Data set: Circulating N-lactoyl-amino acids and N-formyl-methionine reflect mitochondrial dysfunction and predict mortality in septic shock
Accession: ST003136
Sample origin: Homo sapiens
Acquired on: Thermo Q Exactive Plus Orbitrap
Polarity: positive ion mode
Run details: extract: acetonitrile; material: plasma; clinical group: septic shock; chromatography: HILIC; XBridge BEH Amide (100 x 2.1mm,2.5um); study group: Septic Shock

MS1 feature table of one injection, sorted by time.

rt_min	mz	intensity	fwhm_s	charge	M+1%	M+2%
5.17	145.050	1.4e6	10	1	6	-
5.17	517.063	1.4e6	5	-	-	-
5.17	393.129	1.4e6	5	-	-	-
5.17	161.092	1.2e6	6	-	-	-
5.17	275.021	1.1e6	5	-	-	-
5.17	162.076	1.0e6	13	-	-	-
5.17	132.102	9.0e5	10	-	-	-
5.17	89.042	9.0e5	9	-	-	-
5.17	166.086	7.4e5	13	-	-	-
5.17	150.058	7.3e5	12	-	-	-
5.17	127.039	7.0e5	9	-	-	-
5.17	163.060	6.6e5	10	-	-	-
5.17	97.028	6.5e5	9	-	-	-
5.17	249.067	6.1e5	5	-	-	-
5.17	151.070	6.0e5	7	-	-	-
5.17	184.072	5.6e5	6	-	-	-
5.17	117.068	5.6e5	9	-	-	-
5.17	238.074	5.6e5	5	-	-	-
5.17	194.118	5.5e5	24	-	-	-
5.17	317.056	5.4e5	14	-	-	-
5.17	146.081	4.8e5	15	-	-	-
5.17	168.096	4.6e5	10	-	-	-
5.17	365.105	4.6e5	5	-	-	-
5.17	120.081	4.4e5	13	-	-	-
5.17	549.035	4.1e5	6	-	-	-
5.17	102.045	4.0e5	9	-	-	-
5.17	144.066	3.9e5	13	-	-	-
5.17	246.145	3.6e5	6	-	-	-
5.17	334.093	3.3e5	6	-	-	-
5.17	390.249	3.2e5	3	-	-	-
5.17	184.133	3.1e5	7	-	-	-
5.17	175.071	3.0e5	9	-	-	-
5.17	203.114	2.9e5	8	-	-	-
5.17	396.043	2.6e5	7	-	-	-
5.17	169.080	2.6e5	9	-	-	-
5.17	109.029	2.4e5	9	-	-	-
5.17	205.097	2.1e5	13	-	-	-
5.17	340.113	1.9e5	5	-	-	-
5.17	158.045	1.7e5	6	-	-	-
5.17	339.038	1.6e5	10	-	-	-
5.17	392.166	1.5e5	8	-	-	-
5.17	185.103	1.4e5	8	-	-	-
5.17	99.044	1.3e5	10	-	-	-
5.17	203.020	1.3e5	9	-	-	-
5.17	415.132	1.2e5	5	-	-	-
5.17	272.099	1.2e5	7	-	-	-
5.17	342.139	1.2e5	6	-	-	-
5.17	438.587	1.1e5	6	-	-	-
5.17	201.044	1.0e5	28	-	-	-
5.17	209.117	9.1e4	10	-	-	-
5.17	158.058	6.6e4	7	-	-	-
5.19	326.087	8.5e5	3	-	-	-
5.19	269.074	4.9e5	6	-	-	-
5.19	133.032	1.9e5	9	-	-	-
5.19	273.108	1.9e5	5	-	-	-
5.19	248.090	1.8e5	6	-	-	-
5.19	126.012	1.5e5	6	-	-	-
5.19	301.118	1.3e5	14	-	-	-
5.21	120.066	8.0e5	9	-	-	-
5.21	178.071	4.6e5	6	-	-	-
5.21	281.113	4.4e5	3	-	-	-
5.21	347.095	3.2e5	12	-	-	-
5.21	259.093	3.0e5	6	-	-	-
5.21	74.060	3.0e5	10	-	-	-
5.21	209.065	2.9e5	8	-	-	-
5.21	224.059	2.5e5	6	-	-	-
5.21	165.058	2.5e5	5	-	-	-
5.21	188.092	2.4e5	8	-	-	-
5.21	105.068	2.3e5	6	-	-	-
5.21	218.139	1.8e5	7	-	-	-
5.21	456.143	1.6e5	6	-	-	-
5.21	431.221	1.3e5	6	-	-	-
5.21	195.038	1.3e5	5	-	-	-
5.21	88.039	1.3e5	6	-	-	-
5.21	348.069	1.1e5	5	-	-	-
5.21	128.107	9.4e4	19	-	-	-
5.21	82.065	9.0e4	5	-	-	-
5.21	150.086	8.5e4	9	-	-	-
5.23	397.122	8.3e5	16	-	-	-
5.23	276.070	7.0e5	5	-	-	-
5.23	201.031	6.9e5	5	-	-	-
5.23	175.108	6.5e5	5	-	-	-
5.23	221.063	5.0e5	14	-	-	-
5.23	269.136	4.2e5	5	-	-	-
5.23	190.107	4.1e5	7	-	-	-
5.23	346.119	4.0e5	5	-	-	-
5.23	283.140	3.7e5	6	-	-	-
5.23	187.108	3.6e5	7	-	-	-
5.23	359.124	3.0e5	17	-	-	-
5.23	236.113	2.8e5	6	-	-	-
5.23	104.074	2.6e5	9	-	-	-
5.23	285.117	2.2e5	6	-	-	-
5.23	203.103	2.0e5	15	-	-	-
5.23	104.067	1.9e5	8	-	-	-
5.23	85.040	1.9e5	87	-	-	-
5.23	291.119	1.8e5	9	-	-	-
5.23	498.086	1.8e5	6	-	-	-
5.23	179.043	1.5e5	9	-	-	-
5.23	180.069	1.5e5	7	-	-	-
5.23	574.084	1.4e5	5	-	-	-
